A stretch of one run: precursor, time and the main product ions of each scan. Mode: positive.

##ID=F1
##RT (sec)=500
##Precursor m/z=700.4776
#mass/charge|abundance
187.148|142
226.952|288
262.252|999
263.257|203
280.260|211
303.150|178
320.153|165
361.231|170
362.248|206
362.920|175
399.245|180
401.240|196
403.264|142
417.221|554
419.244|523
420.247|219
445.254|268
447.267|286
490.522|142
513.380|157
637.549|152
640.458|201
641.455|139
697.494|240
697.535|242
698.492|224
698.557|160
700.476|989

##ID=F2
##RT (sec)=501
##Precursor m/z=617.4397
#mass/charge|abundance
92.064|33
159.119|32
168.949|31
206.981|28
217.083|34
235.113|30
242.955|57
257.314|31
260.177|31
305.023|29
315.153|44
317.172|32
317.299|31
331.153|54
333.167|373
334.167|80
335.184|49
360.183|36
361.198|48
361.230|46
375.256|28
488.802|29
545.362|31
594.142|30
599.414|35
614.444|37
615.426|124
617.440|999

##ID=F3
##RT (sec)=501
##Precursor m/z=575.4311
#mass/charge|abundance
121.009|134
137.088|143
149.032|104
149.095|102
194.002|127
256.234|108
276.177|104
289.131|106
291.157|106
293.181|152
302.901|118
312.289|102
317.170|125
319.190|902
319.241|115
320.186|318
321.158|102
321.190|157
375.167|129
463.378|125
505.870|113
506.380|115
520.442|104
552.047|125
563.440|106
572.896|102
573.409|473
575.424|999

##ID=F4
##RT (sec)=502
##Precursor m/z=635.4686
#mass/charge|abundance
76.992|167
157.099|196
158.969|178
169.176|222
224.878|171
225.087|167
226.950|400
227.957|243
241.099|182
266.310|200
283.278|182
294.929|185
311.292|240
329.244|298
350.233|301
357.230|189
361.296|207
362.216|182
362.928|174
378.221|381
379.192|207
380.234|171
494.335|189
543.432|164
632.435|269
633.450|527
633.460|999
635.467|618

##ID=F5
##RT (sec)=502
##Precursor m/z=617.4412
#mass/charge|abundance
111.039|57
137.100|51
197.134|51
205.035|51
232.110|53
259.171|53
261.148|61
263.146|58
277.180|51
288.040|52
315.153|94
317.171|81
331.155|71
332.155|55
333.169|245
333.203|113
334.171|157
335.180|66
361.191|86
390.190|52
410.158|54
472.273|61
503.405|53
533.383|59
573.414|50
614.436|131
615.440|203
617.440|999

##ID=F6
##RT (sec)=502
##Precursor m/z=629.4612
#mass/charge|abundance
111.114|310
113.911|337
115.111|300
173.128|416
173.153|999
177.086|289
214.157|663
226.966|300
279.130|279
291.133|294
301.191|294
317.133|305
345.197|631
347.225|410
348.230|352
375.241|300
377.227|326
387.259|389
389.231|310
429.282|416
445.301|421
561.405|363
567.891|410
609.420|310
625.930|531
626.455|421
626.513|394
627.461|689

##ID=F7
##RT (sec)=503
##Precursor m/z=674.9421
#mass/charge|abundance
211.101|57
226.952|91
265.960|101
317.174|63
318.174|85
347.220|61
365.132|71
389.211|63
391.242|144
393.223|69
417.229|190
418.227|122
474.358|67
607.438|69
627.424|54
640.446|999
640.950|658
641.037|54
641.449|158
641.711|67
641.954|147
642.446|71
669.448|54
669.854|53
671.461|80
671.507|83
672.489|77
672.983|105

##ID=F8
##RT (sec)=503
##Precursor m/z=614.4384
#mass/charge|abundance
107.087|193
132.089|197
205.041|359
211.147|202
240.964|206
261.145|377
301.080|202
313.267|241
315.192|188
329.219|219
331.217|210
333.169|802
334.169|430
340.363|215
379.223|215
392.322|193
409.144|298
463.297|188
473.367|197
514.656|188
547.427|280
558.382|272
560.098|215
573.410|188
610.756|210
611.443|259
612.411|210
614.435|999

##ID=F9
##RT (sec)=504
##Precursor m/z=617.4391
#mass/charge|abundance
109.061|19
123.081|18
138.021|22
173.097|20
176.079|21
193.078|21
205.046|18
207.096|25
211.156|20
217.159|20
261.156|19
289.181|30
315.174|24
318.257|24
331.146|33
333.163|118
334.172|40
335.170|32
351.183|18
387.285|19
405.291|18
502.312|23
514.706|22
585.247|18
614.436|58
615.429|68
615.601|20
617.441|999

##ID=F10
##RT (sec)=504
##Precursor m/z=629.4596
#mass/charge|abundance
133.124|299
153.003|367
173.153|999
175.164|344
186.124|350
226.955|469
261.111|333
319.141|282
321.162|299
345.207|333
347.229|299
361.223|277
369.244|429
373.200|316
373.256|277
396.389|277
431.326|282
445.308|316
474.349|277
487.327|395
561.416|423
562.383|305
589.749|288
604.648|288
625.930|576
626.434|666
626.929|576
627.461|734

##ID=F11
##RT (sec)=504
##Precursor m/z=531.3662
#mass/charge|abundance
110.092|110
142.944|161
153.057|119
176.922|133
190.872|119
226.949|105
231.138|167
233.117|153
243.058|139
247.134|212
263.163|156
275.154|192
277.178|116
281.027|215
324.037|125
333.167|113
341.164|105
375.287|133
394.958|139
403.244|110
446.784|110
457.307|108
459.269|108
466.435|110
473.453|144
503.137|108
529.381|139
531.365|999

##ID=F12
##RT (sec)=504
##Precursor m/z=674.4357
#mass/charge|abundance
201.968|82
226.954|156
227.132|79
235.097|80
265.968|218
267.268|116
346.292|85
348.221|88
361.244|89
365.136|106
389.001|85
401.941|146
417.220|413
417.281|80
418.231|96
418.270|96
419.232|85
430.905|105
557.427|93
639.577|79
640.447|999
640.952|612
641.449|243
641.943|99
642.458|85
671.449|251
671.494|179
672.494|111

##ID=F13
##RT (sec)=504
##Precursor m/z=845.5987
#mass/charge|abundance
123.121|94
164.079|92
184.079|96
191.105|130
211.089|89
226.943|89
306.094|94
319.189|118
321.222|106
345.234|106
391.214|138
419.243|106
505.388|113
554.891|111
571.410|89
575.400|123
586.351|94
587.351|141
589.420|131
811.088|131
815.082|160
841.607|101
841.946|237
842.641|103
843.088|130
843.587|854
844.088|434
845.591|999

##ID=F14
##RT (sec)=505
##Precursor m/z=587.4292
#mass/charge|abundance
88.874|99
171.096|99
188.066|109
216.925|97
225.117|111
231.066|111
241.859|116
263.159|135
305.173|172
306.166|106
307.192|326
315.184|109
317.176|999
317.215|106
318.183|154
318.306|99
332.199|135
333.203|97
351.086|118
369.053|102
471.327|104
518.254|106
551.403|139
583.872|120
584.525|97
584.886|118
585.443|163
585.458|189

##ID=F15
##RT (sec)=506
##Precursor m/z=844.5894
#mass/charge|abundance
189.142|135
265.961|201
298.838|114
324.051|114
347.155|119
393.217|119
401.250|114
501.296|121
518.276|123
533.273|135
572.839|114
587.356|162
590.439|126
611.469|126
768.529|119
777.564|167
786.176|117
814.625|126
840.527|133
840.975|121
841.565|432
841.643|215
841.735|119
842.223|128
842.373|139
842.592|281
843.080|167
844.582|999

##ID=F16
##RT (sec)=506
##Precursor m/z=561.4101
#mass/charge|abundance
141.988|115
153.094|115
179.108|125
185.950|120
215.101|149
227.996|100
234.114|97
246.152|115
249.103|143
249.156|138
251.129|95
261.142|90
265.146|102
275.131|90
277.146|105
301.184|102
302.175|195
303.171|97
305.181|87
432.379|110
436.250|102
445.293|90
478.425|105
546.440|131
558.476|92
559.389|187
559.428|156
561.410|999

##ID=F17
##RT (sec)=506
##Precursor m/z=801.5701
#mass/charge|abundance
155.156|97
158.010|98
226.954|97
247.126|105
293.151|104
304.162|98
343.219|93
366.011|98
373.199|162
375.256|95
429.276|129
431.244|114
446.248|95
450.364|95
485.278|116
517.271|116
519.299|155
531.314|107
561.433|104
601.396|98
664.456|128
690.552|97
729.523|100
798.544|202
799.538|176
799.590|167
800.034|143
801.565|999

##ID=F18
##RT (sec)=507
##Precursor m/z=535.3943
#mass/charge|abundance
107.079|81
129.988|87
133.076|68
139.107|93
158.966|101
208.101|85
223.144|77
226.950|81
249.148|79
250.149|79
254.251|68
277.176|89
278.175|81
279.154|74
297.159|85
298.993|105
299.165|68
349.879|68
431.177|70
452.218|70
488.380|75
489.348|72
517.272|72
517.421|75
532.374|122
532.850|108
533.403|161
535.400|999

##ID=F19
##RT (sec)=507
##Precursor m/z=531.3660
#mass/charge|abundance
151.108|519
226.952|467
233.111|493
235.122|493
240.053|597
246.111|415
249.147|999
261.141|921
261.986|480
263.165|480
268.169|428
277.173|480
278.174|753
289.104|493
291.198|584
305.134|610
356.254|467
418.313|493
436.437|506
436.965|428
454.776|402
457.337|467
469.304|519
489.352|532
499.561|597
516.422|441
529.389|753
529.450|441

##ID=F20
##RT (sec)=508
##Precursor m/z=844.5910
#mass/charge|abundance
129.990|57
142.123|63
226.953|135
227.224|56
261.017|56
265.967|69
285.020|59
357.124|59
401.933|56
537.228|67
559.349|74
575.411|63
634.952|65
644.447|73
658.226|60
706.866|56
758.023|86
814.572|81
818.163|62
822.255|57
824.860|62
840.534|65
840.573|75
841.251|61
841.580|259
842.083|57
842.601|104
844.590|999

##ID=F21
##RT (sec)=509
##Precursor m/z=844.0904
#mass/charge|abundance
222.160|59
226.951|99
302.050|62
323.028|69
324.162|72
365.132|62
375.313|62
402.198|58
430.912|65
504.225|60
507.795|71
545.422|85
573.414|105
643.451|60
644.347|63
704.516|63
758.998|61
807.550|65
815.077|100
828.285|61
830.536|71
840.624|71
841.080|69
841.578|146
841.632|110
842.255|175
842.574|160
844.094|999

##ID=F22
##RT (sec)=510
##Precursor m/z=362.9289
#mass/charge|abundance
79.877|261
86.074|176
90.923|204
96.081|250
139.065|244
158.873|227
158.960|999
185.129|261
185.890|301
226.953|670
240.867|204
243.098|403
243.144|176
249.125|238
249.147|267
253.136|210
254.118|284
257.183|272
304.162|244
305.120|375
318.210|221
320.940|199
335.177|204
345.149|170
347.188|216
360.224|267
361.238|681
361.271|460

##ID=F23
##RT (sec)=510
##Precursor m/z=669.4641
#mass/charge|abundance
129.986|27
158.964|55
197.972|38
226.952|88
245.027|28
265.958|37
360.250|26
361.235|75
362.928|33
389.230|35
389.259|27
417.226|48
418.239|34
603.534|25
609.919|26
625.472|38
640.449|40
648.115|50
651.390|34
665.472|37
666.465|30
666.777|58
667.124|33
667.465|62
667.521|36
667.775|32
667.957|31
669.463|999

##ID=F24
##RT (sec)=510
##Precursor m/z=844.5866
#mass/charge|abundance
186.123|59
193.131|77
195.109|60
199.165|75
248.159|58
294.945|58
353.264|62
362.931|102
365.128|58
431.056|74
531.412|107
538.921|62
561.417|74
590.366|79
645.372|69
669.935|59
700.989|60
753.218|62
759.500|73
775.519|70
835.707|59
840.552|62
840.633|60
841.587|124
841.858|63
842.397|64
842.568|231
844.589|999

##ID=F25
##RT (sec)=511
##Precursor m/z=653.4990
#mass/charge|abundance
97.109|105
111.110|101
135.000|118
158.971|122
181.117|109
200.966|114
221.127|109
226.953|156
233.068|120
249.140|105
273.168|116
317.163|133
333.239|99
353.205|124
364.194|101
371.236|139
373.200|141
399.213|163
401.230|999
499.369|105
511.422|111
551.817|107
628.098|129
631.926|120
650.475|129
650.978|105
651.472|264
653.498|686

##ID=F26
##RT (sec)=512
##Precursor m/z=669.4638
#mass/charge|abundance
146.824|11
158.965|19
177.169|10
226.952|13
261.161|11
265.961|15
312.306|16
327.010|10
362.924|11
365.132|12
385.196|16
387.949|10
401.220|13
415.192|12
417.230|20
519.211|10
521.075|10
531.417|11
604.748|10
655.101|13
665.439|15
666.486|23
666.785|26
667.123|20
667.166|11
667.455|20
667.851|10
669.464|999

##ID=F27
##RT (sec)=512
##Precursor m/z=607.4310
#mass/charge|abundance
130.994|93
133.000|93
156.083|97
159.118|141
167.105|95
195.064|99
197.088|80
203.181|134
211.091|93
217.249|132
226.957|119
263.968|91
267.039|93
276.206|91
294.136|82
295.160|97
343.141|97
349.204|93
365.130|82
413.380|95
433.340|89
434.351|160
451.358|91
604.415|128
605.222|104
605.352|95
605.435|564
607.436|999

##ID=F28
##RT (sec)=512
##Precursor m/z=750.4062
#mass/charge|abundance
135.002|67
147.114|83
226.951|78
315.061|90
331.142|87
387.202|126
473.155|79
478.344|74
487.178|147
489.169|78
495.288|66
521.784|72
523.234|75
693.341|246
694.343|127
695.350|104
696.340|88
708.947|66
709.378|999
710.383|410
711.374|612
712.375|224
713.388|70
736.522|66
746.521|85
746.561|67
747.545|113
748.520|220

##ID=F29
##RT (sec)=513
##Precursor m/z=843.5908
#mass/charge|abundance
158.962|32
179.182|32
183.116|32
218.917|29
226.951|47
230.959|30
265.960|65
333.195|31
338.175|31
351.211|36
485.272|32
537.914|57
772.517|37
773.578|32
813.067|31
836.020|34
839.588|50
840.128|31
840.563|38
840.604|45
840.657|43
841.081|43
841.120|40
841.466|31
841.577|111
841.921|31
842.015|33
843.590|999

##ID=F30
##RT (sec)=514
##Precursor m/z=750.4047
#mass/charge|abundance
147.112|71
209.109|52
219.088|56
255.120|52
273.102|58
335.071|77
387.209|110
431.113|58
489.183|58
499.305|53
507.189|51
521.210|56
571.241|55
653.318|92
677.303|57
685.426|77
693.344|214
695.342|57
696.359|59
709.377|999
710.379|513
711.374|527
712.379|113
712.470|59
725.164|52
746.568|61
747.531|100
748.512|152

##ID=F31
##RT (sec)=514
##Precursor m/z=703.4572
#mass/charge|abundance
158.965|106
187.128|55
226.953|291
261.143|67
265.960|68
277.135|57
361.240|119
362.927|85
365.130|160
417.223|134
419.243|81
430.916|170
498.899|61
545.411|55
551.335|90
607.396|59
645.467|65
663.445|83
668.458|80
668.956|66
669.464|999
669.966|529
670.464|174
670.960|87
699.506|81
700.478|77
700.529|69
701.499|518

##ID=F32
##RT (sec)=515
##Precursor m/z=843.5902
#mass/charge|abundance
173.154|28
187.033|26
197.080|28
226.949|50
243.112|27
253.138|25
265.961|35
363.928|28
369.207|26
525.282|26
529.419|26
601.514|26
728.856|26
770.991|32
775.874|26
807.053|27
807.525|26
808.044|28
830.537|29
835.900|27
838.552|27
841.007|30
841.215|26
841.578|70
841.636|49
841.909|26
842.063|27
843.587|999

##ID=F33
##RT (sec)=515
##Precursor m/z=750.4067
#mass/charge|abundance
147.119|49
158.960|49
315.052|36
351.225|38
387.206|75
449.139|41
471.143|49
487.181|72
489.183|38
489.230|36
608.896|40
631.422|37
655.317|50
669.461|53
669.964|54
685.444|84
686.429|70
693.344|151
694.346|116
694.424|41
695.346|132
709.379|999
710.380|406
711.380|486
712.376|170
713.375|37
747.536|103
748.534|60

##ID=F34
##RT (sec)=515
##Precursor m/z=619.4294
#mass/charge|abundance
91.127|120
104.014|133
132.039|115
141.871|123
149.138|113
207.069|113
209.079|394
211.088|113
223.098|141
265.138|113
333.159|241
335.177|125
347.216|115
361.191|266
361.230|183
389.265|125
425.257|123
430.320|118
434.352|123
491.344|143
582.418|135
582.917|141
587.430|118
592.767|153
596.059|173
603.911|118
617.427|480
619.431|999

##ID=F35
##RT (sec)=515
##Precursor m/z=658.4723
#mass/charge|abundance
98.068|81
158.967|86
173.151|262
185.138|92
214.158|134
226.950|97
231.196|100
232.205|107
265.957|89
281.135|84
323.166|82
369.257|90
371.247|90
373.195|84
377.224|90
399.220|85
401.226|999
402.232|414
421.885|84
495.272|165
551.324|167
590.437|138
607.391|143
654.942|205
655.445|182
655.938|100
656.462|117
658.466|572

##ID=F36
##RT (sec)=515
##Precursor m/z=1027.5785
#mass/charge|abundance
99.955|30
158.966|36
226.948|39
226.955|55
243.101|31
243.941|41
247.069|27
265.960|33
299.098|27
333.187|33
345.214|28
361.234|32
362.240|46
365.136|999
365.272|29
366.138|190
366.200|43
367.203|51
389.265|28
561.437|30
657.461|29
685.434|115
686.432|37
686.486|27
687.441|45
864.724|28
986.004|27
1025.682|62

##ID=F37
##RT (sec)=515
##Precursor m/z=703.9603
#mass/charge|abundance
226.951|222
227.956|65
265.956|60
362.926|101
365.135|185
417.222|148
418.228|84
430.921|128
495.262|81
498.914|61
545.409|56
551.320|58
607.390|72
621.676|55
663.457|87
669.463|999
669.961|665
670.177|67
670.407|54
670.466|413
670.968|78
671.455|61
674.967|54
681.418|58
692.667|107
700.492|119
701.491|551
702.020|80

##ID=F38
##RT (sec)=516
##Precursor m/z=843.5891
#mass/charge|abundance
105.071|23
200.956|21
226.948|59
233.088|21
265.963|39
304.965|21
322.229|22
337.114|21
362.922|25
366.138|20
403.277|22
535.830|20
559.403|22
567.422|20
777.607|27
782.712|23
819.553|21
821.554|32
822.224|20
822.552|22
840.354|26
840.557|64
840.639|21
841.222|22
841.574|67
841.786|23
841.909|37
843.588|999

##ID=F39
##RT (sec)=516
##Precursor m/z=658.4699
#mass/charge|abundance
117.093|50
173.152|218
214.156|54
243.169|51
255.158|69
263.967|52
301.202|51
311.222|59
347.225|59
371.249|66
375.214|70
399.208|92
401.229|999
402.231|272
430.307|63
485.350|79
487.320|84
495.260|157
551.324|106
607.390|73
628.436|62
633.741|56
654.440|54
654.541|51
654.938|112
655.441|206
656.456|83
658.472|485

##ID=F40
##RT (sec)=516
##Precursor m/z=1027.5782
#mass/charge|abundance
128.939|26
129.988|24
136.067|23
152.847|22
165.134|23
192.031|22
226.951|55
243.095|29
265.957|31
331.773|28
362.933|39
363.923|29
365.135|999
366.137|280
367.145|39
457.261|28
631.426|27
685.424|132
686.439|85
715.436|24
746.448|25
844.099|24
962.337|23
979.333|22
1025.190|25
1025.670|23
1025.711|24
1025.778|28

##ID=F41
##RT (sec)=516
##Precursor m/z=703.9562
#mass/charge|abundance
158.965|83
177.103|54
226.950|256
261.144|112
265.965|85
361.234|115
362.922|203
365.134|135
366.157|56
375.203|57
430.912|127
495.275|61
532.847|56
545.414|74
551.327|133
607.387|93
636.477|83
663.449|158
668.479|63
669.461|999
669.962|794
670.466|399
670.967|162
680.343|60
700.531|65
701.413|80
701.492|719
702.417|76

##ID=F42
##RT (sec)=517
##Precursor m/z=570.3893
#mass/charge|abundance
106.952|86
130.001|74
130.966|78
158.970|99
161.139|86
201.165|103
217.120|82
226.949|311
227.964|101
230.065|86
245.131|76
265.961|200
297.260|89
300.175|87
313.184|74
325.152|78
374.941|76
430.943|80
432.943|78
499.376|93
503.316|84
505.390|87
550.563|87
553.436|80
568.270|87
570.390|999

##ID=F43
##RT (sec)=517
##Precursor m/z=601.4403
#mass/charge|abundance
57.997|35
90.977|38
158.965|36
161.015|38
190.104|35
191.973|40
197.976|36
205.076|38
219.061|42
219.102|37
226.950|63
261.148|38
265.145|35
269.152|36
270.187|39
279.773|35
287.846|43
315.152|44
315.188|47
317.170|999
318.173|234
319.181|206
347.223|35
535.434|39
598.411|35
599.434|75
599.918|38
601.437|317

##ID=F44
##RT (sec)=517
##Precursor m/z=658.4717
#mass/charge|abundance
117.090|61
159.138|61
173.153|203
214.156|61
223.100|61
265.326|68
273.213|65
362.930|103
401.228|999
401.284|90
402.234|320
403.236|84
411.361|196
427.294|67
429.278|87
439.201|71
440.198|84
495.270|140
551.322|130
591.431|67
607.384|108
647.224|62
654.939|99
655.436|166
655.491|64
656.410|65
656.772|65
658.466|595

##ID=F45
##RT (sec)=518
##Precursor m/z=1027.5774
#mass/charge|abundance
158.964|54
226.952|72
243.095|43
252.126|36
265.154|33
265.957|48
352.893|41
361.204|32
362.238|60
363.168|35
363.239|33
364.798|32
365.134|999
365.241|72
366.136|318
367.139|79
485.345|36
561.407|34
643.314|35
685.437|104
685.531|41
686.448|143
687.443|36
701.386|32
701.481|51
704.560|33
1023.732|39
1025.694|62

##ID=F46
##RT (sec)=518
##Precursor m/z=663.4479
#mass/charge|abundance
173.114|186
203.062|176
233.076|232
251.035|229
327.074|760
328.090|256
330.152|173
373.207|176
383.138|594
420.065|183
439.198|418
440.200|332
440.260|169
494.557|173
495.261|999
496.270|302
497.316|202
551.335|564
563.436|183
573.411|226
593.446|193
599.063|183
607.387|339
608.385|292
659.923|219
660.480|411
660.761|179
661.459|598

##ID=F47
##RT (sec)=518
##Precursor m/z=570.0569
#mass/charge|abundance
126.099|65
130.996|87
139.989|78
141.989|79
158.822|71
158.962|225
215.105|72
222.156|65
226.950|230
266.958|63
275.050|56
279.892|71
294.927|59
298.273|77
301.164|72
320.867|75
335.226|69
362.909|104
392.048|69
413.428|77
505.374|91
505.460|63
564.451|57
567.379|72
567.389|60
567.489|60
568.541|68
570.053|999

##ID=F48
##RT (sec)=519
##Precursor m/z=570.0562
#mass/charge|abundance
120.987|52
132.990|51
158.960|67
181.087|67
185.863|59
226.952|168
227.968|54
261.155|61
265.962|54
291.198|51
301.153|57
318.181|53
321.239|56
331.155|52
332.158|59
343.208|54
343.285|61
346.243|53
367.262|61
424.250|56
456.238|54
478.027|57
506.390|104
527.396|58
533.069|66
550.346|61
567.443|66
570.057|999

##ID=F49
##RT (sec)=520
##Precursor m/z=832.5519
#mass/charge|abundance
109.121|95
117.095|108
155.077|101
185.042|114
202.024|118
205.114|103
216.070|97
226.951|116
233.116|99
278.216|99
319.136|95
352.214|97
357.240|110
389.211|107
464.302|143
503.361|107
547.364|215
552.797|97
658.445|103
669.986|185
729.256|105
764.559|999
765.565|540
766.574|150
787.558|146
809.573|126
829.584|150
830.596|339

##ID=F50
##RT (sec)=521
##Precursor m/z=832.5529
#mass/charge|abundance
158.964|343
234.074|135
275.857|123
305.172|162
363.921|125
366.132|140
408.291|140
430.917|200
545.337|125
568.554|125
628.092|123
630.403|125
631.434|135
641.438|128
685.622|152
701.511|159
727.154|130
760.484|125
764.563|999
765.568|663
766.570|215
773.533|125
812.543|130
812.588|150
828.551|150
829.603|273
830.120|285
830.609|345

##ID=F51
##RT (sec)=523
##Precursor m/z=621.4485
#mass/charge|abundance
90.976|51
113.142|50
119.161|48
158.973|53
165.094|67
211.029|58
211.093|192
212.099|64
213.160|48
247.176|50
289.145|50
289.283|52
293.176|47
314.130|49
321.204|57
335.232|57
340.350|53
364.236|67
365.149|50
385.170|47
573.413|86
592.373|48
601.444|59
618.433|67
618.475|59
619.454|361
619.866|52
621.450|999

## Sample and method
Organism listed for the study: Homo sapiens
Instrument: maXis
Study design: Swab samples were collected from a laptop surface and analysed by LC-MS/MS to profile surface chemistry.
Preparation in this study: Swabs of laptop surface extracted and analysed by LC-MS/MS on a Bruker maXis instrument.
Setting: laptop surface
Material: laptop surface swab
Dataset: laptop v3
Tags: Laptop
